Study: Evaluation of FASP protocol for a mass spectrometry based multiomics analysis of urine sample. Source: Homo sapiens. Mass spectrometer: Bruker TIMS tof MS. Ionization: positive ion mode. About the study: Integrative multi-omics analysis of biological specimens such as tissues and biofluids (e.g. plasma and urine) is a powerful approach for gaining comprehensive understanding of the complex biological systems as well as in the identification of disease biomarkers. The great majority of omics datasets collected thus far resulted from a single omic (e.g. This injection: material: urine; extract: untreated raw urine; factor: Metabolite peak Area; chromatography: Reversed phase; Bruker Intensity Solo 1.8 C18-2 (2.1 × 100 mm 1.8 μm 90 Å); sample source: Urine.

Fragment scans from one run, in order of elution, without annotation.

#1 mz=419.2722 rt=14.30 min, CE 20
strong (>30%): 419.2714
medium (5-30%): 43.0543 171.0768 334.1631 335.1608 372.0490 382.0895
weak (<5%): 63.0025 67.8803 139.9495 148.0322 270.6966 271.0251 285.7353 341.0106 366.9578 385.8870

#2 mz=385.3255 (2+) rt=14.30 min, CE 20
strong (>30%): 45.0311 57.0689 81.0689 184.0705 264.2650
medium (5-30%): 51.7817 53.2327 57.5721 63.6266 91.4743 94.7256 99.0418 99.3124 124.9972 216.8511 223.1609 247.9311 262.2479 277.8864 324.3271 387.2503 734.5390

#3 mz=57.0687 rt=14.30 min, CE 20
strong (>30%): 40.0501 52.2169

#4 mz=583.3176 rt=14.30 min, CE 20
strong (>30%): 98.9849 124.9349 146.9789 155.0084 202.1455 262.2527 282.2786 316.2180 331.2218 356.1907 414.9999 429.3160 430.3159 565.3087
medium (5-30%): 77.8786 89.0494 183.9617 191.9555 198.1919 218.8155 245.2406 253.8959

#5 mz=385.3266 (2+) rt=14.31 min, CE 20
strong (>30%): 41.0378 55.0531 69.0690 71.0846 124.9970 184.0712 250.2528
medium (5-30%): 51.7817 90.1801 92.5961 97.2014 100.9086 107.5150 145.6951 162.4853 184.0386 184.9917 190.4841 264.2672 303.1366 387.2430 430.2977

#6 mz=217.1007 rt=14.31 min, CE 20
strong (>30%): 67.0605 76.9052 162.8942 217.1005

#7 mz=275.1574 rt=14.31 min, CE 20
strong (>30%): 55.0532 174.1015 189.0527
medium (5-30%): 65.9977 104.8766 122.1263 135.8412 138.0077 171.1527 186.0674

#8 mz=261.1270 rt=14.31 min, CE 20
strong (>30%): 41.0378 160.9424 163.0667 261.1272
medium (5-30%): 140.0239 165.9414 210.7812 237.8879 248.2997 250.1433

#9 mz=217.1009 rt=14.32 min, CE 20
strong (>30%): 67.9345
medium (5-30%): 48.0360 151.9260 200.0594

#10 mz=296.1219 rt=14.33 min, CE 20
strong (>30%): 227.0567
medium (5-30%): 89.0494 141.0226 148.9285 175.7854 212.1479

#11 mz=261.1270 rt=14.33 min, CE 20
strong (>30%): 105.0663 142.9723 200.1972
medium (5-30%): 54.9783 63.0899 114.0387 172.9463 182.9249 250.3024

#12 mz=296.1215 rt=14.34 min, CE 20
strong (>30%): 69.0674 73.0272 93.0748 96.0522 218.1583 282.0512
medium (5-30%): 52.9349 56.9251 64.0913 114.8694 147.8639 164.8459 179.0134 229.8554 231.1344 262.9052 263.1346 271.1079 273.0159 277.8362

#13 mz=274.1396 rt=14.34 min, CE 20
strong (>30%): 44.0485 45.0323 59.0316 82.0386 83.0205 85.0812 115.0521 256.2625
medium (5-30%): 42.2091 56.6291 58.5950 71.9033 87.3990 88.0172 94.4321 99.6338 108.5213 115.8180 121.8243 150.7581 151.5020 160.4004

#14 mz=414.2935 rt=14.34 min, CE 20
strong (>30%): 45.0321 139.0718 215.1759 235.2340 298.2179 309.2811 398.2698 400.1284 414.2924
medium (5-30%): 53.0012 58.9927 78.9922 96.9381 119.0497 143.0119 159.1565 189.0531 199.0627 308.9764 321.2585 339.3903 354.1094

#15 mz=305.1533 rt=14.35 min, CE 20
strong (>30%): 46.0644 57.0694 194.1189 250.1756 305.1517
medium (5-30%): 45.0343 55.0540 58.3837 115.0516 119.0833 147.0775 168.4466 212.2356 222.8700 245.1351 251.1762

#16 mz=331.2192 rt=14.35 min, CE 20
strong (>30%): 43.0535 162.0627 286.0484 331.2204
medium (5-30%): 97.0527 220.8615 242.2959 266.7160 281.8960 293.9014 327.7674

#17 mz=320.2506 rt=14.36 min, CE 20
strong (>30%): 320.2522
medium (5-30%): 57.0330 303.2487
weak (<5%): 83.0322 105.9222 107.9980 118.9238 181.0252 186.9776 189.1610 285.0078 286.1127

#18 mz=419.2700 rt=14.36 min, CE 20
strong (>30%): 419.2699
medium (5-30%): 55.0532 124.9989 148.9229 149.0211 189.0026 211.0229 236.2442 294.3235 349.8329
weak (<5%): 74.9006 76.9052 89.9623 102.8854 128.0321 137.1118 174.9196 189.8772 207.8705 219.8769 221.8203 232.8868

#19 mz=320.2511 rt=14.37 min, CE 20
strong (>30%): 320.2515
medium (5-30%): 45.0387
weak (<5%): 71.0835 106.1035 142.0750 147.9327 156.9895 213.2711 227.2440 248.0199

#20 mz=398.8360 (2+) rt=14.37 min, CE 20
strong (>30%): 45.0326 57.0680 184.0692 262.2493 318.1004
medium (5-30%): 41.0371 43.0549 104.0608 121.0640 184.0850 188.0705 210.0195 233.2254 247.2008 263.2565 264.2679 283.1274 319.1856 352.1821 400.3717 400.4080 478.3268

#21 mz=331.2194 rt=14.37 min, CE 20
strong (>30%): 62.9902 119.0811 123.0778 147.0259 158.0090 172.0872 249.1426 331.2202
medium (5-30%): 55.9687 132.1479 178.8663 207.1460 209.0300 243.0549 267.8672 309.7206

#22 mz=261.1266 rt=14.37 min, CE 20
strong (>30%): 200.1996 261.1269
medium (5-30%): 40.0402 48.0513 67.0528 181.0929 208.2196 251.2731 255.9235

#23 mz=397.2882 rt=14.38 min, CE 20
strong (>30%): 43.0539 45.0331 184.0684 318.1037
medium (5-30%): 41.0378 43.0176 57.0690 68.0552 69.0679 71.0832 71.1006 75.0256 86.0961 121.0630 121.0757 124.9982 158.0262 165.0865 185.0745 264.2680 319.1128 335.0955

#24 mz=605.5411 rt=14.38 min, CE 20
strong (>30%): 57.0712 196.0889 226.9245 253.2658 265.9562 480.3224 499.9778 539.7261 541.0380 605.5391
medium (5-30%): 96.0026 158.8119 187.9417 192.2365 210.7812 221.7805 229.2077 230.2129 251.7542 261.8308 264.9606 308.1515

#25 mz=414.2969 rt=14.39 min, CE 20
strong (>30%): 41.0366 57.0676 105.0749 125.9806 135.1151 147.1158 160.0839 163.1454 167.9230 184.0709 189.1260 231.1222 270.8366 278.2738 279.2394 311.8654 321.2518 338.2436 354.0951 354.1251 414.2949
medium (5-30%): 122.0665

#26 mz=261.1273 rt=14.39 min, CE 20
strong (>30%): 55.0527 200.2013 261.1265
medium (5-30%): 45.0238 46.9399 67.9502 88.0214 102.8854 133.0964 144.8861 207.2410 234.9228

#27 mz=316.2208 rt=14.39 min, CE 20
strong (>30%): 118.9411 215.9512 219.9261 316.2197
medium (5-30%): 59.0315 135.9658 139.0325 145.1038 179.9230 190.1372 205.8450 269.1859 277.0247 279.2843 281.1312 289.2049

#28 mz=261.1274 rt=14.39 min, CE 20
strong (>30%): 200.1999 261.1261
medium (5-30%): 50.9796 93.0322 166.1237 233.7895

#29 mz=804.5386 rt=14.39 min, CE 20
strong (>30%): 146.9811 184.0717 621.4758 802.6758 804.5366
medium (5-30%): 123.1129 133.0984 337.2682 451.1277 596.5284 621.5620 622.5527 623.4941 623.5519 655.8251 691.9969 762.5239 780.5386 781.5416 790.4821 793.5569 802.6183

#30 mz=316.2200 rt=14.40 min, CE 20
strong (>30%): 192.0497 316.2202
medium (5-30%): 46.9947 57.0687 79.9773 118.1572 155.7998 180.9512 204.1348 298.0818 307.2747

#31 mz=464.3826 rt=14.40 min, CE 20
strong (>30%): 194.0471 416.7956 464.3829
medium (5-30%): 40.9765 76.8942 93.0440 95.9164 103.1215 148.9223 165.8969 185.1766 189.1675 199.1889 216.8600 244.2325 263.2537 312.6707 359.1658 392.1761 420.0424 420.2835 428.2885

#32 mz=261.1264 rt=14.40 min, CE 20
strong (>30%): 43.0184 154.0844 192.9494 261.1276
medium (5-30%): 45.9396 96.9412 100.8691 181.8551 202.0249 221.2261 229.9602 241.2426 252.7952

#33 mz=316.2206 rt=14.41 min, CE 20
strong (>30%): 71.0477 105.0663 129.9869 316.2173
medium (5-30%): 46.9947 83.1138 93.9531 195.9546 200.8248 205.8450 208.7597 231.1296 284.8380 308.2397

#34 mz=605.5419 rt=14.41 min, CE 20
strong (>30%): 45.0324 129.9870 183.0334 605.5396
medium (5-30%): 42.9114 94.8848 101.0065 155.0061 244.8391 254.7782 265.2449 269.1240 291.7175 292.7869 309.0350 353.9370 420.0421 420.3548 437.2622 457.7958 468.7564 499.9781

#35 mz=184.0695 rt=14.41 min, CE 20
strong (>30%): 41.0409 55.9181 83.9887 98.1333

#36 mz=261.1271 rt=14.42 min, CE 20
strong (>30%): 261.1289
medium (5-30%): 41.0381 61.0380 67.0527 98.9588 200.1959
weak (<5%): 93.0686 101.9136 103.8570 128.1460 151.9745 152.9059 188.8110 225.8837

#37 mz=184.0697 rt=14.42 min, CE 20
strong (>30%): 43.0411
medium (5-30%): 82.0725 96.0026 148.8479 150.9145 160.1616 177.8126

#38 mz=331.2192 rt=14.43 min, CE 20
strong (>30%): 57.0681 267.2072 270.0044 303.2002
medium (5-30%): 45.9481 71.0542 164.1967 207.2365 220.9223 236.8394

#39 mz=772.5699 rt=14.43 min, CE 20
strong (>30%): 184.0706
medium (5-30%): 95.0855 146.9799 164.0052 185.0732 339.2803 341.2973 351.0596 369.3461 732.9764 772.5756
weak (<5%): 124.9986 149.1295 157.1485 330.0305 527.3726 555.3202 559.5529 599.4887 698.4653 731.5949 760.5793

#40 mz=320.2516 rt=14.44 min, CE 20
strong (>30%): 320.2496
medium (5-30%): 60.0441 61.0393 158.9939
weak (<5%): 68.9920 88.1027 94.8848 141.0506 162.0128 176.8540 208.8324 231.9523 251.0589 270.0324

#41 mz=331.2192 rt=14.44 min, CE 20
strong (>30%): 45.0334 133.0714 149.8701 200.9812 331.2198
medium (5-30%): 91.8821 253.9009 272.8757

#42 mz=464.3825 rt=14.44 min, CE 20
strong (>30%): 55.0534 464.3826
medium (5-30%): 136.0477 138.9828 184.0721 264.2673 274.1439 292.1170
weak (<5%): 81.9359 146.0843 154.9671 166.1885 198.7809 267.1475 301.9640 342.7018 343.3597 392.0182 415.3782 425.7180 441.5386 447.9756

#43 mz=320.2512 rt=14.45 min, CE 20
strong (>30%): 320.2518
medium (5-30%): 153.9557 155.1395 159.1096
weak (<5%): 67.0592 68.9202 149.9352 178.0390 212.9293 255.8506

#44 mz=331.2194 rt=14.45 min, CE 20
strong (>30%): 168.8652 168.8905 260.1199 269.2472 331.2206
medium (5-30%): 104.9008 138.1702 153.9689 180.1002 216.9363 318.9944 328.0434 329.7108

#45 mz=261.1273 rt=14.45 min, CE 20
strong (>30%): 53.0003 56.9629 200.1991 201.2016 261.1271
medium (5-30%): 48.9532 95.0318 126.0586 220.0075 243.0010

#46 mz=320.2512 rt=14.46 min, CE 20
strong (>30%): 320.2511
weak (<5%): 56.0651 76.9576 87.0203 96.0149 108.0601 124.0969 132.1046 164.1041 184.9553 200.7781 200.9028 216.2609 263.2213 266.1055

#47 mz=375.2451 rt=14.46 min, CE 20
strong (>30%): 296.1203 375.2454
medium (5-30%): 55.0540 143.0470 297.1247
weak (<5%): 182.9889 211.0371 284.2614

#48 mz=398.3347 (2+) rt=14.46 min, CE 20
strong (>30%): 45.0331 55.0531 184.0703 264.2635 318.1028
medium (5-30%): 57.0752 58.0740 67.0543 69.0691 71.0839 73.0275 91.0527 121.0639 123.1150 124.9975 233.0145 240.0311 333.2336 334.1001 368.3837 368.7789 504.3336

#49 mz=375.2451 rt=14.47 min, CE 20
strong (>30%): 296.1224 375.2459
medium (5-30%): 86.0957 296.1589 297.1261 297.2388 340.3611
weak (<5%): 294.1022

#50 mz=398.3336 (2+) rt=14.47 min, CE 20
strong (>30%): 43.0168 43.0551 45.0328 57.0696 61.0390 90.0655 165.0882 184.0714 262.2447 264.2648 318.1036 319.1063 346.1620
medium (5-30%): 41.0388 55.0541 74.0315 85.1002 96.0779 159.0916 185.0820 271.1442 296.2859

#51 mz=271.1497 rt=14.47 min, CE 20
strong (>30%): 61.0394 72.0970 84.0783 122.0240 218.1973 231.0984 254.2447
medium (5-30%): 55.9792 63.9706 71.9699 116.0550 190.9877 204.2054 222.9265 236.0153

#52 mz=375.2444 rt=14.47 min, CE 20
strong (>30%): 296.1214 375.2469
medium (5-30%): 297.1221
weak (<5%): 44.0565 87.0409 295.9606 296.1551 313.8781

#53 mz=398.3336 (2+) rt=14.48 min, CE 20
strong (>30%): 45.0325 55.0533 184.0707 264.2633 318.1033
medium (5-30%): 43.0550 45.0850 54.0075 57.0683 60.0798 67.0529 71.0713 71.0865 86.0944 95.0838 135.1144 147.0760 173.0578 263.2547 265.2701 295.1500 368.3893

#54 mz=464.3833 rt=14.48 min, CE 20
strong (>30%): 464.3829
medium (5-30%): 78.9587 104.9490 133.9609 135.1716 136.0520 146.9933 159.9707 181.0505 184.0723 197.0060 199.1196 212.1754 228.7605 241.0713 247.0956 269.2220 303.2102 325.2647 357.0619 371.2608 434.2987

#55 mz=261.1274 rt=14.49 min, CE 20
strong (>30%): 55.0563 261.1265
medium (5-30%): 133.0983 200.1950
weak (<5%): 50.9639 52.0286 98.8665 134.8793 200.0727 202.9665

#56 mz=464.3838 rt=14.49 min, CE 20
strong (>30%): 163.0123 179.9229 184.1666 213.1611 337.1608 368.7250 414.8009 420.0401 464.3820
medium (5-30%): 40.9292 56.0651 65.9875 89.8937 93.0868 117.9250 121.0587 123.8974 145.0299 233.0430 303.2111 396.8503 421.0670

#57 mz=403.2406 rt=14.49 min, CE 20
strong (>30%): 403.2393
medium (5-30%): 132.1025 240.1114 261.1422 265.2701 343.9284
weak (<5%): 60.8983 69.9259 247.3076 249.7681 280.7150 319.8680 324.7921 339.1382 353.9658 387.1044 393.7379 400.2201

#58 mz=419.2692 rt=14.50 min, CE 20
strong (>30%): 419.2717
medium (5-30%): 61.0391 98.9825 108.0421 135.1148 170.9699 177.1594 224.0498 231.0771 361.1570
weak (<5%): 93.0682 155.0087 168.9841 206.8565 223.0251 237.3017 321.0357 336.1831 344.6551 404.2930

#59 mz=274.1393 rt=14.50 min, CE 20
strong (>30%): 42.0352 106.0858 133.0659 157.9716 256.2626
medium (5-30%): 79.0062 94.6400 116.0651 118.3042 128.0179 132.7503 141.9611 143.2580 156.7370 171.9432 184.5782 198.5682 221.0765 233.7415 244.1343 252.6353 255.4410

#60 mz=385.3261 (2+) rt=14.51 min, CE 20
strong (>30%): 184.0704
medium (5-30%): 43.0535 57.0714 96.0869 236.2370 262.2530 264.2641 265.2681
weak (<5%): 45.6821 53.1203 77.6125 89.1918 94.6889 100.4386 132.6254 143.5912 146.3427 163.9028 185.1082 189.3232 215.4665 223.3210

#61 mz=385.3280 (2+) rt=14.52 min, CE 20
strong (>30%): 43.0538 184.0708 264.2662
medium (5-30%): 41.0381 41.9399 48.5844 50.5697 53.9391 54.2188 56.6054 57.0698 59.0492 61.3333 62.4188 69.0141 85.1798 87.2565 87.5401 89.5246 191.7835 262.2507 498.3165

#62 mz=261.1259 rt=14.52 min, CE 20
strong (>30%): 123.1151 201.8773 261.1288
medium (5-30%): 99.8975 122.8952 123.1288 142.8351 177.0004 182.9207 190.0679 223.9226 241.8753 251.0390

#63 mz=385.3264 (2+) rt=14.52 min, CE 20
strong (>30%): 43.0535 60.0430 67.0527 71.0848 111.1150 124.9984 162.9429 184.0719 185.0735 264.2598 375.7621
medium (5-30%): 43.1415 59.0532 86.0918 231.9804 236.2372 250.2483 262.2482 265.2759 306.0919 366.3673 387.2656
